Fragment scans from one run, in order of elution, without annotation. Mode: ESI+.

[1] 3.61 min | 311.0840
strong (>30%): 67.055 81.070 95.086 102.130 125.096 145.101 145.818 156.077 202.107 213.031 226.041 233.930 311.080

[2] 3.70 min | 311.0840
strong (>30%): 81.070 86.102 95.050 95.086 105.070 143.137 311.080

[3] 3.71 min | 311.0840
strong (>30%): 58.066 67.055 69.070 81.071 93.070 95.086 101.903 105.904 108.045 109.102 123.117 139.015 145.049 155.105 267.943 311.083

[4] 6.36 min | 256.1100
strong (>30%): 60.081
medium (5-30%): 57.071 66.936 72.101 237.979

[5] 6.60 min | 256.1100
strong (>30%): 57.071 60.081
medium (5-30%): 69.070 85.874 96.052 99.913 200.078 256.108

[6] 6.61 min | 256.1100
strong (>30%): 60.081
medium (5-30%): 57.071 71.086 250.223

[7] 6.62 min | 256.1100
strong (>30%): 57.071 60.081
medium (5-30%): 77.979 81.071

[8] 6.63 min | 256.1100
strong (>30%): 57.071 60.081
medium (5-30%): 71.086 85.932 113.994 191.885

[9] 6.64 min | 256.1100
strong (>30%): 60.081
medium (5-30%): 57.071 58.066 95.086 126.091 200.077

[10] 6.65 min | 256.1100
strong (>30%): 57.071 60.082
medium (5-30%): 71.086

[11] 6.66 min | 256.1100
strong (>30%): 57.071 60.081
medium (5-30%): 63.979

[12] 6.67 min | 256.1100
strong (>30%): 60.081
medium (5-30%): 71.086 79.019 110.935

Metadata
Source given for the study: chemicals
Instrument: Q Exactive Plus
Study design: Phenylacetylglutamine standard was spotted on a metal surface and recovered with wooden cotton swabs. The design varies wipe duration, number of swabs, and swab rinsing to test recovery for sampling methods.
Preparation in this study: 10 uM phenylacetylglutamine spotted on metal, wiped with cotton swab after 45 min, extracted by centrifugation, dried, resuspended in 50% methanol with sulphadimethoxine; Q Exactive Plus LC-MS, positive mode.
This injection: material: phenylacetylglutamine swabbed from metal surface; dose: 10 uM; treatment: wipe 5 sec, two swabs
Project: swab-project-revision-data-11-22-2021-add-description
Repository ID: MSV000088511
